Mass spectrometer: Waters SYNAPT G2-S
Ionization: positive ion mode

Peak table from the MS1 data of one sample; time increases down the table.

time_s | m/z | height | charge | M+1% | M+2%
350 | 469.026 | 1.2e2 | - | - | -
354 | 455.102 | 2.7e2 | - | - | -
356 | 429.148 | 1.9e2 | - | - | -
358 | 880.171 | 2.5e2 | - | - | -
358 | 157.134 | 1.6e2 | - | - | -
358 | 460.060 | 1.6e2 | - | - | -
361 | 418.574 | 2.3e2 | - | - | -
363 | 418.580 | 3.1e2 | - | - | -
363 | 170.129 | 2.2e2 | - | - | -
366 | 861.137 | 1.6e2 | - | - | -
366 | 181.108 | 8.9e1 | - | - | -
367 | 187.144 | 1.9e2 | - | - | -
368 | 349.181 | 2.7e2 | - | - | -
370 | 172.944 | 2.8e2 | - | - | -
370 | 450.051 | 1.5e2 | - | - | -
370 | 468.518 | 1.3e2 | - | - | -
371 | 149.023 | 3.3e2 | - | - | -
371 | 836.152 | 2.6e2 | - | - | -
372 | 860.133 | 3.4e2 | - | - | -
372 | 439.055 | 2.5e2 | - | - | -
372 | 214.954 | 3.3e2 | - | - | -
372 | 509.110 | 3.1e2 | - | - | -
372 | 439.062 | 2.6e2 | - | - | -
374 | 547.059 | 2.4e2 | - | - | -
374 | 240.986 | 2.1e2 | - | - | -
374 | 457.537 | 1.6e2 | - | - | -
375 | 411.128 | 2.4e2 | - | - | -
375 | 157.975 | 2.3e2 | - | - | -
375 | 431.076 | 2.1e2 | - | - | -
375 | 197.128 | 1.8e2 | - | - | -
375 | 281.100 | 1.1e2 | - | - | -
377 | 217.104 | 1.9e2 | - | - | -
377 | 187.127 | 1.9e2 | - | - | -
377 | 623.144 | 1.1e2 | - | - | -
378 | 183.112 | 3.0e2 | - | - | -
378 | 878.120 | 6.0e1 | - | - | -
379 | 102.968 | 2.5e2 | - | - | -
379 | 840.155 | 1.6e2 | - | - | -
379 | 195.122 | 1.3e2 | - | - | -
379 | 413.262 | 1.1e2 | - | - | -
380 | 410.025 | 2.5e2 | - | - | -
380 | 354.237 | 2.2e2 | - | - | -
380 | 177.128 | 1.4e2 | - | - | -
380 | 170.129 | 2.6e2 | - | - | -
380 | 126.022 | 1.5e2 | - | - | -
381 | 111.093 | 3.6e2 | - | - | -
381 | 353.242 | 1.4e2 | - | - | -
381 | 104.993 | 1.1e2 | - | - | -
381 | 149.027 | 9.0e1 | - | - | -
382 | 172.944 | 2.6e2 | - | - | -
382 | 215.979 | 1.8e2 | - | - | -
383 | 840.170 | 2.4e2 | - | - | -
383 | 429.142 | 9.5e1 | - | - | -
383 | 182.190 | 1.5e2 | - | - | -
383 | 296.956 | 7.9e1 | - | - | -
384 | 124.088 | 1.0e2 | - | - | -
385 | 271.203 | 2.6e2 | - | - | -
386 | 197.127 | 1.1e2 | - | - | -
387 | 150.113 | 3.6e2 | - | - | -
387 | 128.954 | 2.8e2 | - | - | -
387 | 83.999 | 2.1e2 | - | - | -
387 | 338.967 | 1.4e2 | - | - | -
387 | 517.690 | 1.3e2 | - | - | -
388 | 338.240 | 3.4e2 | - | - | -
388 | 170.096 | 1.5e2 | - | - | -
388 | 135.044 | 1.2e2 | - | - | -
388 | 159.059 | 3.2e2 | - | - | -
388 | 271.199 | 2.6e2 | - | - | -
388 | 149.024 | 2.4e2 | - | - | -
390 | 161.095 | 8.7e1 | - | - | -
391 | 852.174 | 2.0e2 | - | - | -
392 | 287.081 | 1.5e2 | - | - | -
393 | 240.987 | 1.9e2 | - | - | -
393 | 132.101 | 1.4e2 | - | - | -
394 | 780.179 | 3.4e2 | - | - | -
394 | 796.142 | 2.4e2 | - | - | -
396 | 332.168 | 3.5e2 | - | - | -
396 | 466.092 | 3.1e2 | - | - | -
396 | 341.092 | 3.0e2 | - | - | -
396 | 952.167 | 2.3e2 | - | - | -
396 | 496.062 | 2.2e2 | - | - | -
396 | 492.550 | 2.2e2 | - | - | -
396 | 759.183 | 2.0e2 | - | - | -
396 | 495.553 | 1.9e2 | - | - | -
396 | 142.035 | 1.6e2 | - | - | -
396 | 84.995 | 1.3e2 | - | - | -
398 | 429.144 | 3.1e2 | - | - | -
398 | 487.575 | 3.0e2 | - | - | -
398 | 605.132 | 2.6e2 | - | - | -
398 | 159.061 | 2.4e2 | - | - | -
400 | 429.036 | 1.1e2 | - | - | -
400 | 485.063 | 1.1e2 | - | - | -
403 | 139.124 | 2.5e2 | - | - | -
403 | 365.105 | 2.4e2 | - | - | -
403 | 125.026 | 2.1e2 | - | - | -
403 | 301.074 | 1.6e2 | - | - | -
404 | 187.142 | 2.6e2 | - | - | -
405 | 886.164 | 1.7e2 | - | - | -
407 | 182.190 | 2.2e2 | - | - | -
407 | 840.166 | 1.8e2 | - | - | -
